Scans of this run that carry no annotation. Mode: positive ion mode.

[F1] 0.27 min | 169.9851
mz_values <- c(96.9234, 106.8763, 112.8945, 117.0184, 124.0882, 124.9379, 128.0092, 142.9491, 151.0487, 152.0301, 153.0367, 165.0232, 169.9851)
intensity_values <- c(1, 2, 5, 1, 1, 7, 1, 1, 2, 5, 2, 1, 100)

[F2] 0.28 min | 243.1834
mz_values <- c(104.1062, 106.1109, 112.0490, 118.0869, 185.9571, 203.0535, 204.0569, 243.1838)
intensity_values <- c(100, 3, 18, 2, 15, 17, 2, 13)

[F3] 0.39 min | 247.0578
mz_values <- c(103.0370, 114.0316, 118.0886, 123.0544, 135.0024, 156.9800, 174.9874, 175.1194, 176.9848, 186.0161, 193.0079, 204.9791, 221.0428, 247.0574)
intensity_values <- c(15, 25, 21, 19, 39, 17, 17, 21, 13, 15, 18, 18, 15, 100)

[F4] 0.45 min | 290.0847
mz_values <- c(80.9481, 132.1069, 134.0527, 137.9755, 139.9949, 159.0307, 163.9781, 169.9858, 171.9873, 176.0655, 181.9820, 184.0270, 231.0830, 290.0869)
intensity_values <- c(14, 6, 7, 5, 5, 7, 5, 14, 5, 5, 5, 5, 12, 100)

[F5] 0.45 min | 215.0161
mz_values <- c(132.9586, 155.9720, 160.9700, 172.0462, 173.9283, 173.9843, 174.9681, 179.0543, 186.9745, 187.0559, 191.9741, 191.9988, 198.0522, 215.0164)
intensity_values <- c(35, 14, 9, 7, 7, 21, 13, 7, 7, 9, 8, 13, 9, 100)

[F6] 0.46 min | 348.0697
mz_values <- c(97.0291, 136.0609, 137.0606, 140.0684, 231.0849, 237.0794, 268.1040, 346.0548, 348.0707)
intensity_values <- c(4, 100, 5, 2, 15, 2, 4, 2, 76)

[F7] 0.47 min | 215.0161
mz_values <- c(87.0998, 99.0430, 128.9865, 132.9526, 142.0283, 150.9693, 155.9762, 156.9582, 170.0464, 173.9839, 174.9952, 191.9661, 191.9894, 215.0159)
intensity_values <- c(7, 7, 6, 8, 6, 7, 22, 9, 8, 37, 17, 12, 7, 100)

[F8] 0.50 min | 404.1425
mz_values <- c(123.0316, 130.0540, 136.0611, 137.0432, 137.0595, 148.0616, 198.0761, 214.0636, 231.0822, 259.0298, 268.1026, 269.1028, 295.0889, 372.0525)
intensity_values <- c(2, 2, 94, 3, 4, 3, 14, 3, 6, 3, 100, 10, 2, 3)

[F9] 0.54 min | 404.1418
mz_values <- c(110.9133, 136.0613, 137.0629, 142.0277, 182.0807, 191.0366, 198.0731, 228.9912, 231.0840, 247.0194, 268.0580, 268.1022, 269.1044, 277.9233)
intensity_values <- c(2, 100, 4, 2, 3, 2, 11, 2, 4, 2, 2, 94, 11, 2)

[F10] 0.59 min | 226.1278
mz_values <- c(85.0270, 97.0247, 98.9759, 101.0611, 115.0386, 127.0364, 145.0493, 152.0235, 163.0589, 164.0636, 185.0568, 209.0948, 209.1529, 226.1307)
intensity_values <- c(36, 10, 7, 5, 6, 5, 83, 7, 100, 14, 6, 20, 6, 63)

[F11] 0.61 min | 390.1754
mz_values <- c(123.0428, 136.0750, 147.0427, 165.0534, 182.0786, 183.0809, 184.0591, 229.0202, 268.1078, 298.0411, 332.1281, 343.0472, 361.0658, 388.2374)
intensity_values <- c(5, 34, 4, 32, 100, 10, 6, 5, 4, 3, 4, 5, 3, 4)

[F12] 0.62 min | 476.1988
mz_values <- c(136.0612, 137.0647, 231.0836, 267.0562, 268.1024, 269.1057)
intensity_values <- c(87, 5, 25, 11, 100, 12)

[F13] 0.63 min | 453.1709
mz_values <- c(113.0338, 114.0354, 123.0537, 133.0475, 214.0624, 228.0757, 245.0753, 246.0350, 246.0700, 247.0537, 255.0707, 350.1124, 368.0102)
intensity_values <- c(100, 5, 2, 7, 3, 6, 43, 2, 5, 10, 4, 12, 3)

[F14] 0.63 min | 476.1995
mz_values <- c(136.0608, 137.0631, 231.0807, 267.0577, 268.1026, 269.1043)
intensity_values <- c(83, 5, 19, 9, 100, 11)

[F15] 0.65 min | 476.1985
mz_values <- c(119.0340, 136.0609, 137.0652, 231.0836, 267.0570, 268.1035, 269.1034)
intensity_values <- c(2, 85, 7, 19, 10, 100, 13)

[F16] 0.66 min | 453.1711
mz_values <- c(113.0336, 133.0479, 136.0643, 156.9969, 176.0931, 228.0712, 245.0774, 246.0888, 247.0555, 268.1035, 290.0792, 350.1059, 377.0801, 428.0294)
intensity_values <- c(100, 10, 4, 2, 3, 3, 49, 2, 9, 3, 3, 16, 3, 3)

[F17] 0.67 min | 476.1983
mz_values <- c(119.0322, 136.0610, 137.0639, 231.0824, 232.0911, 267.0585, 268.1036, 269.1061, 270.1158)
intensity_values <- c(2, 74, 5, 12, 2, 8, 100, 12, 2)

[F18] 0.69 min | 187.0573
mz_values <- c(97.0609, 98.9736, 121.0093, 128.0682, 134.9937, 142.0323, 142.9997, 145.0041, 161.0117, 163.0167, 169.0118, 169.1234, 181.0295, 187.0568)
intensity_values <- c(11, 26, 8, 8, 19, 9, 8, 12, 12, 25, 18, 17, 9, 100)

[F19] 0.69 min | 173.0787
mz_values <- c(115.0076, 119.0200, 129.9910, 132.9609, 140.0048, 140.0404, 142.9499, 146.9902, 150.9734, 153.9761, 155.1065, 155.9734, 163.0415, 173.0794)
intensity_values <- c(11, 11, 11, 24, 12, 13, 13, 11, 25, 16, 11, 100, 12, 58)

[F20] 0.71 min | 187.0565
mz_values <- c(84.9585, 98.9723, 109.9921, 125.9913, 133.9701, 134.9750, 140.0008, 153.1769, 158.0121, 162.9912, 163.0201, 165.0117, 181.0271, 187.0586)
intensity_values <- c(11, 49, 9, 12, 7, 8, 12, 8, 15, 17, 19, 8, 9, 100)

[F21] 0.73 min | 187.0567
mz_values <- c(85.9644, 98.9742, 112.0450, 116.9826, 122.9975, 138.0519, 144.9810, 145.0422, 151.0759, 155.1009, 157.9962, 159.9700, 163.0131, 187.0565)
intensity_values <- c(8, 27, 6, 16, 6, 6, 10, 7, 6, 8, 8, 7, 9, 100)

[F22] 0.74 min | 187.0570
mz_values <- c(84.9612, 86.0962, 98.9714, 100.9838, 101.1038, 129.1047, 139.0059, 140.0025, 144.0004, 145.9477, 158.9772, 180.9983, 181.0362, 187.0568)
intensity_values <- c(6, 6, 7, 8, 6, 5, 7, 19, 7, 5, 5, 6, 12, 100)

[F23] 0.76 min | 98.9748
mz_values <- c(97.9703, 98.4414, 98.9752, 99.0055)
intensity_values <- c(4, 3, 100, 4)

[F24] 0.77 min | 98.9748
mz_values <- c(95.9448, 98.9743)
intensity_values <- c(3, 100)

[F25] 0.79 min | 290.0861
mz_values <- c(121.0152, 121.0994, 137.0002, 141.9969, 145.0880, 155.0321, 159.0263, 163.1460, 174.1317, 206.0403, 214.0084, 272.1357, 273.0887, 290.0882)
intensity_values <- c(10, 8, 7, 9, 6, 6, 24, 6, 11, 7, 7, 9, 7, 100)

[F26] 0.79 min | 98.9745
mz_values <- c(98.0565, 98.9746)
intensity_values <- c(2, 100)

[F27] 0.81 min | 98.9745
mz_values <- c(97.9921, 98.0710, 98.9750, 99.0427)
intensity_values <- c(3, 4, 100, 3)

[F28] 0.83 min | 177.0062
mz_values <- c(98.9747, 116.9861, 123.0745, 130.0467, 131.9913, 134.9976, 149.0090, 150.0951, 159.9496, 160.0745, 161.0776, 162.0757, 169.0030, 177.0052)
intensity_values <- c(100, 46, 7, 17, 9, 9, 18, 8, 7, 90, 19, 10, 10, 46)

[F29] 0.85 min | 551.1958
mz_values <- c(136.0597, 137.0659, 151.0648, 152.0567, 153.0547, 166.0855, 214.9180, 225.8473, 268.1046, 269.0829, 269.1055, 284.0544, 284.0987, 285.1035)
intensity_values <- c(23, 4, 5, 100, 7, 5, 5, 4, 75, 4, 6, 4, 38, 13)

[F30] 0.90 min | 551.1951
mz_values <- c(136.0612, 137.0449, 137.0656, 152.0570, 153.0545, 159.0351, 268.0558, 268.1053, 269.0700, 269.1082, 284.0970, 285.1005, 286.0984, 287.0905)
intensity_values <- c(33, 5, 3, 100, 7, 3, 4, 50, 3, 8, 54, 10, 3, 3)

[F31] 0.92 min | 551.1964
mz_values <- c(136.0604, 136.0887, 152.0251, 152.0560, 153.0603, 208.9746, 227.9812, 266.1305, 268.1028, 269.1020, 284.1003, 285.0961, 388.0686, 426.0057)
intensity_values <- c(36, 2, 3, 100, 12, 3, 2, 2, 85, 7, 71, 8, 3, 3)

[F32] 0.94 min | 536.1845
mz_values <- c(133.0471, 136.0616, 137.0445, 152.0542, 166.0942, 223.0618, 268.1029, 269.0889, 269.1049, 270.1159, 283.0305)
intensity_values <- c(4, 78, 17, 8, 2, 4, 100, 4, 5, 4, 2)

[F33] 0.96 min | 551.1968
mz_values <- c(136.0613, 137.0629, 152.0559, 153.0606, 268.0673, 268.1043, 269.1097, 270.0958, 284.0973, 285.1009)
intensity_values <- c(28, 3, 100, 6, 3, 47, 4, 3, 52, 5)

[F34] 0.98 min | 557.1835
mz_values <- c(152.0540, 159.0282, 261.0270, 268.1085, 268.9726, 269.0960, 285.0232, 290.0837, 291.0695, 291.0856, 292.0719, 364.0822, 453.2150, 527.9545)
intensity_values <- c(7, 10, 3, 7, 4, 3, 4, 100, 18, 18, 4, 4, 3, 4)

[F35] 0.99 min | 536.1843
mz_values <- c(136.0612, 137.0435, 137.0652, 138.0476, 152.0623, 268.1032, 269.1075, 270.1043, 443.4515)
intensity_values <- c(57, 16, 7, 2, 2, 100, 15, 2, 2)

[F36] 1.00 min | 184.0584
mz_values <- c(98.9743, 102.9663, 113.9608, 116.9884, 138.0562, 141.9576, 145.0135, 148.0379, 158.9747, 159.9711, 160.9732, 163.0155, 166.0512, 184.0591)
intensity_values <- c(24, 6, 13, 12, 8, 17, 7, 67, 10, 12, 10, 8, 68, 100)

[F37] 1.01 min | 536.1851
mz_values <- c(136.0609, 137.0430, 152.0562, 268.1036, 269.1038, 270.0920)
intensity_values <- c(48, 13, 3, 100, 12, 3)

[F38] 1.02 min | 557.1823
mz_values <- c(136.0650, 152.0540, 159.0278, 183.0280, 265.9216, 268.1056, 276.8986, 285.0991, 290.0839, 291.0793, 292.0033, 292.0690, 298.9614, 389.9914)
intensity_values <- c(4, 3, 21, 3, 3, 5, 3, 4, 100, 27, 3, 3, 3, 4)

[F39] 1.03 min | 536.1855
mz_values <- c(136.0612, 137.0445, 268.1042, 269.1032, 270.1108)
intensity_values <- c(49, 22, 100, 11, 3)

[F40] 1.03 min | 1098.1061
mz_values <- c(152.0572, 160.0755, 161.0794, 177.0613, 177.1013, 178.1071, 268.0985, 269.1067, 284.1021, 291.0812, 758.1694, 922.0071, 1053.9569)
intensity_values <- c(6, 91, 6, 2, 100, 14, 9, 3, 5, 2, 2, 2, 3)

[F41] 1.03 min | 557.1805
mz_values <- c(136.0580, 159.0288, 225.0415, 268.1060, 276.1681, 277.9649, 286.8386, 290.0396, 290.0853, 291.0717, 292.0710, 355.0662, 373.0909, 555.5728)
intensity_values <- c(4, 11, 3, 11, 3, 3, 4, 9, 100, 35, 7, 4, 4, 4)

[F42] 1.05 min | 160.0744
mz_values <- c(91.9789, 98.9745, 116.0563, 116.9580, 116.9853, 130.0667, 131.0905, 132.0784, 134.9736, 134.9943, 141.9589, 153.0069, 155.0164, 160.0747)
intensity_values <- c(5, 77, 5, 5, 50, 8, 6, 12, 5, 24, 5, 7, 5, 100)

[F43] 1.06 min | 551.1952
mz_values <- c(136.0608, 137.0601, 152.0557, 153.0577, 268.1025, 269.1052, 284.0984, 285.1026)
intensity_values <- c(26, 3, 100, 7, 55, 10, 71, 8)

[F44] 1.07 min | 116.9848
mz_values <- c(98.9747, 116.9860)
intensity_values <- c(100, 48)

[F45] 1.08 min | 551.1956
mz_values <- c(136.0608, 152.0559, 153.0571, 268.1035, 269.1059, 284.0979, 285.1011)
intensity_values <- c(30, 100, 4, 54, 6, 60, 5)

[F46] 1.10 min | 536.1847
mz_values <- c(136.0609, 137.0453, 268.1032, 269.1044)
intensity_values <- c(51, 18, 100, 12)

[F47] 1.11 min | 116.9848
mz_values <- c(98.9744, 106.9974, 116.9845)
intensity_values <- c(100, 22, 44)

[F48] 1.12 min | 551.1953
mz_values <- c(135.0295, 136.0610, 152.0558, 153.0583, 268.1033, 269.1052, 284.0981, 285.1011)
intensity_values <- c(3, 27, 100, 8, 56, 8, 62, 11)

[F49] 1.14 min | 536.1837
mz_values <- c(136.0612, 137.0455, 268.1029, 269.1042)
intensity_values <- c(46, 13, 100, 10)

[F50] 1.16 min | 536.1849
mz_values <- c(136.0607, 137.0437, 137.0643, 268.1031, 269.1041, 270.1024)
intensity_values <- c(55, 11, 2, 100, 8, 2)

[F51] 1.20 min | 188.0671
mz_values <- c(86.0949, 98.9752, 119.9743, 132.0999, 143.0033, 143.1165, 155.1046, 158.0100, 159.9641, 164.0279, 165.0061, 171.1116, 173.1103, 188.0668)
intensity_values <- c(25, 9, 6, 25, 9, 24, 5, 3, 11, 6, 5, 7, 3, 100)

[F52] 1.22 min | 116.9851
mz_values <- c(98.9748, 105.9315, 116.9831)
intensity_values <- c(100, 6, 18)

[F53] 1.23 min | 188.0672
mz_values <- c(84.0779, 89.9377, 97.0925, 98.9721, 104.9704, 118.0843, 132.0968, 140.9968, 143.1122, 145.9529, 161.0162, 165.1154, 171.1139, 188.0662)
intensity_values <- c(7, 7, 7, 13, 6, 9, 7, 6, 10, 6, 8, 9, 11, 100)

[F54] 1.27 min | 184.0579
mz_values <- c(84.0765, 94.0231, 95.0831, 97.9720, 98.9725, 116.9859, 139.9977, 145.0141, 159.9679, 166.9771, 177.8632, 177.9807, 180.0350, 184.0574)
intensity_values <- c(11, 13, 12, 11, 13, 13, 14, 10, 23, 17, 11, 11, 10, 100)

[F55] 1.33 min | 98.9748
mz_values <- c(97.9457, 98.9741, 99.0526)
intensity_values <- c(2, 100, 4)

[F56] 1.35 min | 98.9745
mz_values <- c(82.0740, 83.0489, 98.9745)
intensity_values <- c(3, 3, 100)

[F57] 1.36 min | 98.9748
mz_values <- c(97.9673, 98.0585, 98.9748, 99.0413)
intensity_values <- c(2, 3, 100, 2)

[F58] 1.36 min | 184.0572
mz_values <- c(80.9479, 98.9780, 104.9892, 125.0301, 126.0192, 140.0009, 141.9608, 142.0332, 143.9925, 159.9697, 163.0151, 165.0202, 179.0426, 184.0563)
intensity_values <- c(7, 24, 6, 10, 7, 10, 12, 7, 11, 26, 9, 8, 8, 100)

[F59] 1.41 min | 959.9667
mz_values <- c(123.9783, 382.9601, 395.9224, 434.9443, 560.7612, 601.9401, 677.9727, 787.8035, 817.5712, 820.9474, 921.9893, 957.9848, 958.4316, 959.9630)
intensity_values <- c(7, 7, 6, 6, 7, 7, 11, 7, 9, 7, 7, 55, 7, 100)

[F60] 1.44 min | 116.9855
mz_values <- c(83.9454, 87.0321, 98.0117, 98.9735, 114.0215, 116.9855)
intensity_values <- c(8, 12, 12, 100, 18, 33)

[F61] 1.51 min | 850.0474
mz_values <- c(175.9879, 232.9184, 248.9168, 359.9402, 429.9540, 543.9564, 563.9150, 583.9672, 675.9781, 676.4067, 695.9866, 808.0038, 809.0127, 850.0424)
intensity_values <- c(4, 3, 4, 5, 4, 9, 3, 6, 12, 4, 6, 100, 13, 27)

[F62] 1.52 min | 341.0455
mz_values <- c(120.0128, 159.9620, 163.0687, 174.0243, 176.0220, 189.1334, 204.0321, 206.0269, 215.9802, 220.0272, 221.0322, 222.9536, 295.0437, 341.0491)
intensity_values <- c(20, 10, 12, 12, 10, 12, 20, 11, 10, 77, 11, 11, 22, 100)

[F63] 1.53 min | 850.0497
mz_values <- c(169.9853, 236.9581, 431.9446, 454.9613, 523.9589, 543.9500, 599.8866, 655.9639, 675.9824, 719.5521, 807.9106, 808.0005, 809.0033, 850.0532)
intensity_values <- c(4, 3, 3, 3, 4, 5, 3, 4, 9, 4, 3, 100, 18, 39)

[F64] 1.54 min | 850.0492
mz_values <- c(185.9481, 197.0944, 303.0908, 431.9376, 451.9489, 563.9801, 661.4845, 675.9816, 687.5382, 719.9806, 807.9968, 809.0002, 810.0123, 850.0461)
intensity_values <- c(4, 4, 3, 4, 7, 8, 3, 12, 4, 5, 100, 19, 6, 61)

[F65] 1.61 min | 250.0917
mz_values <- c(119.0534, 129.0694, 132.9484, 133.9646, 136.0598, 138.0531, 140.9436, 144.9722, 188.0147, 189.0053, 207.0155, 208.9662, 209.9765, 250.0957)
intensity_values <- c(7, 7, 8, 8, 36, 9, 6, 7, 8, 23, 18, 7, 7, 100)

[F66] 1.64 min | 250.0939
mz_values <- c(98.9547, 136.0600, 143.0031, 165.0053, 173.9862, 186.0749, 189.0088, 192.0874, 204.0845, 207.0168, 208.9157, 234.1507, 240.0608, 250.0959)
intensity_values <- c(13, 100, 13, 13, 18, 13, 22, 13, 15, 22, 17, 13, 13, 68)

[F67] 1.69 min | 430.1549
mz_values <- c(75.9104, 136.0617, 137.0426, 178.9962, 217.9594, 255.1442, 268.1069, 335.9037, 359.2076, 359.2733, 361.0426, 408.0564, 428.1605, 430.1574)
intensity_values <- c(24, 100, 43, 9, 7, 11, 8, 8, 7, 9, 8, 8, 9, 72)

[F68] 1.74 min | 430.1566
mz_values <- c(85.0213, 136.0603, 137.0463, 159.9879, 181.0956, 226.0302, 232.9642, 237.0901, 241.9430, 252.0565, 268.0973, 344.0547, 428.0364, 430.1545)
intensity_values <- c(8, 100, 47, 7, 7, 12, 8, 9, 9, 8, 9, 8, 16, 65)

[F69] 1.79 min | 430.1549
mz_values <- c(85.0284, 127.0372, 136.0602, 137.0479, 138.0507, 228.9775, 268.1028, 298.1173, 344.9738, 375.2439, 379.0674, 385.1582, 389.0835, 430.1532)
intensity_values <- c(5, 10, 77, 28, 6, 6, 17, 9, 5, 6, 8, 5, 5, 100)

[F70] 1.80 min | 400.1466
mz_values <- c(91.0367, 136.0620, 231.0213, 235.0883, 237.0018, 254.7905, 268.1011, 278.8499, 299.8755, 337.0708, 352.0813, 380.1626, 398.0800, 400.1484)
intensity_values <- c(7, 100, 9, 7, 7, 15, 27, 8, 7, 7, 11, 8, 9, 61)

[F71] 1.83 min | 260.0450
mz_values <- c(98.9748, 112.0221, 116.9860, 154.9967, 158.9973, 176.0174, 177.0049, 195.0145, 201.9780, 210.1313, 214.1212, 218.0330, 242.0414, 258.1134)
intensity_values <- c(42, 13, 39, 13, 27, 21, 100, 59, 13, 14, 15, 27, 12, 12)

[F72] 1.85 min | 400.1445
mz_values <- c(136.0616, 147.0562, 149.0724, 204.0190, 226.9518, 243.0315, 268.1000, 269.1010, 340.9161, 353.0569, 353.0950, 382.1358, 398.0771, 400.1497)
intensity_values <- c(100, 9, 10, 11, 11, 18, 40, 12, 17, 25, 11, 10, 10, 99)

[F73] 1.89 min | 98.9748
mz_values <- c(98.9746, 99.0392)
intensity_values <- c(100, 1)

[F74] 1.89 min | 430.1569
mz_values <- c(136.0621, 137.0615, 139.0488, 150.0632, 217.1187, 252.0474, 268.1039, 338.9180, 360.0898, 366.8340, 383.0601, 387.8665, 428.0304, 430.1547)
intensity_values <- c(77, 6, 3, 3, 3, 3, 9, 3, 4, 4, 3, 3, 6, 100)

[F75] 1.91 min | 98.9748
mz_values <- c(83.0859, 92.1194, 98.9746)
intensity_values <- c(2, 2, 100)

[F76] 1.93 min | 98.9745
mz_values <- c(98.0161, 98.0946, 98.8782, 98.9753)
intensity_values <- c(4, 2, 3, 100)

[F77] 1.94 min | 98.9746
mz_values <- c(98.0582, 98.9745, 99.0453)
intensity_values <- c(2, 100, 2)

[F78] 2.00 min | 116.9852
mz_values <- c(93.0376, 98.9731, 116.9875)
intensity_values <- c(11, 100, 20)

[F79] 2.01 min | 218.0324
mz_values <- c(77.9032, 98.9750, 116.9868, 118.9938, 134.9966, 153.0081, 155.9779, 156.9781, 158.0126, 158.9945, 174.9869, 177.0070, 195.0175, 213.0245)
intensity_values <- c(4, 57, 30, 5, 15, 6, 5, 15, 6, 34, 11, 68, 100, 5)

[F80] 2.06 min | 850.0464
mz_values <- c(242.9669, 245.9338, 319.9323, 328.9606, 500.9944, 543.9597, 563.9634, 655.9706, 662.4286, 675.9848, 676.9619, 808.0001, 809.0034, 850.0514)
intensity_values <- c(3, 3, 3, 3, 3, 8, 3, 5, 3, 11, 3, 100, 15, 27)

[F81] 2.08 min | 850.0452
mz_values <- c(203.0671, 320.9089, 368.9865, 411.9360, 543.9687, 563.9714, 655.9717, 675.9910, 794.7374, 807.9976, 809.0007, 809.4254, 810.0282, 850.0354)
intensity_values <- c(6, 5, 5, 6, 10, 18, 11, 8, 5, 100, 17, 5, 5, 40)

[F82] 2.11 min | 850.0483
mz_values <- c(299.9276, 421.9262, 431.9562, 513.5518, 563.9734, 583.9758, 623.0633, 675.9752, 696.0310, 742.0776, 808.0029, 809.0019, 809.9980, 850.0510)
intensity_values <- c(5, 4, 5, 5, 12, 4, 5, 10, 6, 4, 100, 31, 9, 55)

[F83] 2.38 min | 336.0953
mz_values <- c(112.0480, 174.8820, 176.0726, 187.0298, 188.0675, 203.0638, 205.0983, 218.8553, 223.0484, 254.9976, 279.0074, 292.0414, 297.9292, 318.0237)
intensity_values <- c(100, 13, 10, 10, 14, 12, 14, 10, 11, 11, 10, 14, 11, 10)

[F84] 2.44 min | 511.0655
mz_values <- c(164.9598, 182.9693, 200.9845, 276.9851, 278.9935, 313.0067, 391.0215, 409.0292, 410.0336, 425.0018, 427.0441, 428.0390, 451.0490, 469.0555)
intensity_values <- c(12, 16, 21, 9, 16, 12, 18, 74, 10, 9, 100, 9, 17, 12)

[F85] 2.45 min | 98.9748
mz_values <- c(86.5576, 98.9744)
intensity_values <- c(1, 100)

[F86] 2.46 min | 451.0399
mz_values <- c(164.9637, 176.0705, 182.9714, 192.1041, 200.9766, 218.9946, 257.0036, 278.9904, 297.0061, 313.0053, 409.0330, 427.0442, 428.0440, 436.7360)
intensity_values <- c(16, 13, 37, 12, 23, 14, 13, 20, 20, 18, 100, 44, 17, 15)

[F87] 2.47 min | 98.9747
mz_values <- c(97.9676, 98.9417, 98.9747, 99.0394, 99.0740)
intensity_values <- c(2, 1, 100, 2, 1)

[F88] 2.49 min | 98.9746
mz_values <- c(98.9749, 99.0441)
intensity_values <- c(100, 2)

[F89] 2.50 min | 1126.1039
mz_values <- c(146.0566, 188.0708, 189.0758, 203.0457, 205.0551, 205.0957, 206.0991, 249.0626, 250.0615, 922.0133, 923.0225, 924.0283)
intensity_values <- c(5, 36, 9, 3, 6, 100, 18, 2, 2, 26, 2, 2)

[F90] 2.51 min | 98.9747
mz_values <- c(80.3932, 98.9744)
intensity_values <- c(3, 100)

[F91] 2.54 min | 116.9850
mz_values <- c(98.0601, 98.9753, 116.9841)
intensity_values <- c(5, 100, 11)

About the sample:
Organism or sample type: Mus musculus
Mass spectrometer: maXis
Title: CalTech murine model autism study
